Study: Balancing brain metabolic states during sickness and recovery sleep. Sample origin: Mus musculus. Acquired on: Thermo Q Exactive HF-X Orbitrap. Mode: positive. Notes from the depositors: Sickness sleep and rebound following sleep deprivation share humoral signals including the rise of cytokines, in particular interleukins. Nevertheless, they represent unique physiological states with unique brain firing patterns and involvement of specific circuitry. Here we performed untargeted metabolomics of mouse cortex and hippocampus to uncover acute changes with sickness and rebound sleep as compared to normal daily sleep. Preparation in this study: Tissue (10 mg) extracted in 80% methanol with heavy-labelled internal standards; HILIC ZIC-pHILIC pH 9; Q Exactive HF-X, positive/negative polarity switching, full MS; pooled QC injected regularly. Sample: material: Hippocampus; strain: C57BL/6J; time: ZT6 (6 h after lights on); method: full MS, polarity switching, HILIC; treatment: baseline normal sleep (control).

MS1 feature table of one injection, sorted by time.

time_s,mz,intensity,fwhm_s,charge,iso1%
113,224.128,3.6e6,15,1,11
113,125.036,1.6e6,8,-,-
113,284.335,1.5e6,10,-,-
113,199.169,7.6e5,28,-,-
113,168.069,6.1e5,13,-,-
113,193.095,5.3e5,6,-,-
113,177.087,5.0e5,9,-,-
113,463.146,4.3e5,6,-,-
113,183.030,3.4e5,20,-,-
113,181.045,3.2e5,11,-,-
115,176.971,2.7e6,11,-,-
115,130.050,1.9e6,28,-,-
115,193.998,1.4e6,8,-,-
115,284.258,1.0e6,5,-,-
115,143.107,1.0e6,421,-,-
115,198.953,5.6e5,8,-,-
115,213.092,4.7e5,16,-,-
115,308.091,4.3e5,12,-,-
115,284.309,4.3e5,8,-,-
115,125.107,3.7e5,12,-,-
115,157.122,3.4e5,65,-,-
115,120.065,3.4e5,15,-,-
115,429.088,3.2e5,37,-,-
116,86.060,1.7e6,138,-,-
116,315.158,1.1e6,17,1,17
116,213.095,9.5e5,15,-,-
116,327.008,6.6e5,74,-,-
116,171.138,3.8e5,66,-,-
116,538.162,3.1e5,10,-,-
117,212.070,1.3e6,16,-,-
117,212.089,1.2e6,13,-,-
117,382.300,5.2e5,12,-,-
117,353.266,3.0e5,15,-,-
118,212.090,1.2e6,7,-,-
118,79.021,4.1e5,65,-,-
118,169.122,3.1e5,64,-,-
119,122.081,2.4e6,24,-,-
119,423.182,1.2e6,19,1,24
120,184.169,4.2e6,26,1,11
121,234.077,4.1e6,26,1,8
121,102.091,2.4e6,19,-,-
122,250.051,1.3e6,30,-,-
124,144.982,1.9e6,9,-,-
124,445.164,4.5e5,19,-,-
127,314.146,4.1e5,57,-,-
127,518.321,3.2e5,15,-,-
127,192.165,3.1e5,19,-,-
132,124.087,1.9e6,10,-,-
132,192.163,3.0e5,9,-,-
134,233.915,6.0e5,11,-,-
134,235.913,5.7e5,10,-,-
136,162.058,6.2e5,8,-,-
137,210.149,5.2e5,39,-,-
138,124.087,3.2e6,6,-,-
138,98.071,1.0e6,4,-,-
138,103.087,7.1e5,6,-,-
138,123.066,6.9e5,13,-,-
138,181.021,3.7e5,18,-,-
139,182.029,2.1e6,43,-,-
139,212.120,2.9e5,12,-,-
140,190.050,6.0e5,70,-,-
141,202.203,4.1e5,11,-,-
143,118.086,5.2e6,6,-,-
146,123.044,7.5e5,9,-,-
146,202.156,5.9e5,9,-,-
148,123.053,7.6e5,7,-,-
148,202.174,6.8e5,13,-,-
148,124.052,6.4e5,29,-,-
149,219.174,4.2e5,65,-,-
150,123.066,8.5e5,4,-,-
150,123.045,6.7e5,8,-,-
150,134.045,3.1e5,45,-,-
153,83.060,4.7e6,7,-,-
153,101.071,1.8e6,4,-,-
154,124.052,7.0e5,13,-,-
155,110.071,3.6e6,6,-,-
155,151.098,3.5e6,4,-,-
155,135.101,3.4e6,29,-,-
155,122.071,3.0e6,4,-,-
155,97.076,2.6e6,7,-,-
155,137.082,2.3e6,4,-,-
155,136.087,2.0e6,4,-,-
155,111.092,1.6e6,6,-,-
155,149.082,1.5e6,4,-,-
155,176.093,1.3e6,4,-,-
155,178.109,1.2e6,4,-,-
155,190.109,1.1e6,4,-,-
155,109.076,9.8e5,6,-,-
155,177.113,8.9e5,6,-,-
155,150.103,7.7e5,6,-,-
155,188.093,7.0e5,6,-,-
155,175.098,6.9e5,6,-,-
155,95.060,6.5e5,9,-,-
155,161.082,6.1e5,4,-,-
155,202.109,6.0e5,4,-,-
155,134.071,5.4e5,7,-,-
155,180.124,4.0e5,6,-,-
155,169.108,3.8e5,7,-,-
155,155.129,3.6e5,6,-,-
155,152.118,3.6e5,6,-,-
155,206.103,3.2e5,6,-,-
156,126.103,2.6e6,8,-,-
156,544.456,1.7e6,151,1,35
157,104.107,9.5e5,27,-,-
157,76.039,7.4e5,8,-,-
157,241.154,5.3e5,45,-,-
157,73.065,4.0e5,73,-,-
157,180.159,3.6e5,56,-,-
158,135.101,3.5e6,4,-,-
158,328.256,3.1e5,37,-,-
159,383.315,4.8e5,39,-,-
159,303.074,3.1e5,34,-,-
161,202.156,9.7e5,11,-,-
161,517.429,9.6e5,62,-,-
161,489.397,5.7e5,43,-,-
161,572.487,4.6e5,35,-,-
161,149.117,3.9e5,63,-,-
161,664.456,2.9e5,50,-,-
162,99.055,5.0e6,6,-,-
162,132.102,3.1e6,8,-,-
163,89.060,3.3e5,27,-,-
164,136.087,5.6e6,4,-,-
164,151.098,5.6e6,13,1,6
164,163.098,5.5e6,4,-,-
164,140.082,5.0e6,4,1,7
164,125.082,4.3e6,7,-,-
164,149.082,4.2e6,4,-,-
164,190.109,4.1e6,4,-,-
164,217.119,4.0e6,4,-,-
164,164.093,4.0e6,4,-,-
164,202.109,3.7e6,4,-,-
164,175.098,3.6e6,4,-,-
164,179.093,3.5e6,4,-,-
164,176.093,3.4e6,4,-,-
164,188.093,3.1e6,4,-,-
164,113.071,2.6e6,17,-,-
164,108.056,2.5e6,4,-,-
164,161.082,2.5e6,4,-,-
164,165.077,2.5e6,4,-,-
164,229.120,2.4e6,4,-,-
164,152.082,2.3e6,4,-,-
164,178.109,2.3e6,13,-,-
164,177.113,2.2e6,4,-,-
164,154.097,2.2e6,4,-,-
164,193.108,2.2e6,4,-,-
164,150.103,2.2e6,4,-,-
164,206.104,2.1e6,4,-,-
164,138.066,2.1e6,4,-,-
164,215.104,2.1e6,4,-,-
164,126.066,2.1e6,4,-,-
164,216.124,2.0e6,10,-,-
164,134.071,2.0e6,4,-,-
164,95.060,2.0e6,4,-,-
164,181.108,1.9e6,4,-,-
164,203.104,1.9e6,6,-,-
164,148.087,1.8e6,4,-,-
164,220.119,1.8e6,6,-,-
164,189.113,1.7e6,4,-,-
164,204.124,1.6e6,4,-,-
164,243.135,1.6e6,7,-,-
164,127.087,1.6e6,8,-,-
164,167.093,1.6e6,19,-,-
164,139.098,1.6e6,16,-,-
164,218.103,1.5e6,6,-,-
164,153.077,1.4e6,4,-,-
164,135.066,1.4e6,4,-,-
164,191.093,1.4e6,6,-,-
164,187.098,1.3e6,7,-,-
164,194.104,1.3e6,4,-,-
164,241.119,1.2e6,7,-,-
164,231.135,1.2e6,4,-,-
164,214.109,1.2e6,7,-,-
164,205.119,1.2e6,4,-,-
164,164.082,1.1e6,6,-,-
164,150.066,1.1e6,4,-,-
164,141.077,1.1e6,4,-,-
164,155.093,1.1e6,4,-,-
164,233.114,1.1e6,6,-,-
164,177.077,1.1e6,4,-,-
164,208.119,1.0e6,4,-,-
164,228.124,9.9e5,4,-,-
164,200.093,9.7e5,8,-,-
164,247.130,9.6e5,8,-,-
164,192.088,9.4e5,4,-,-
164,244.131,9.2e5,7,-,-
164,111.055,8.6e5,20,-,-
164,162.077,8.6e5,7,-,-
164,195.088,8.5e5,4,-,-
164,100.050,8.1e5,8,-,-
164,156.077,8.0e5,6,-,-
164,209.103,7.8e5,4,-,-
164,170.092,7.7e5,6,-,-
164,162.102,7.6e5,4,-,-
164,99.066,7.1e5,6,-,-
164,107.060,7.1e5,4,-,-
164,96.056,7.1e5,8,-,-
164,168.077,6.8e5,9,-,-
164,147.066,6.7e5,4,-,-
164,169.108,6.6e5,15,-,-
164,139.087,6.1e5,6,-,-
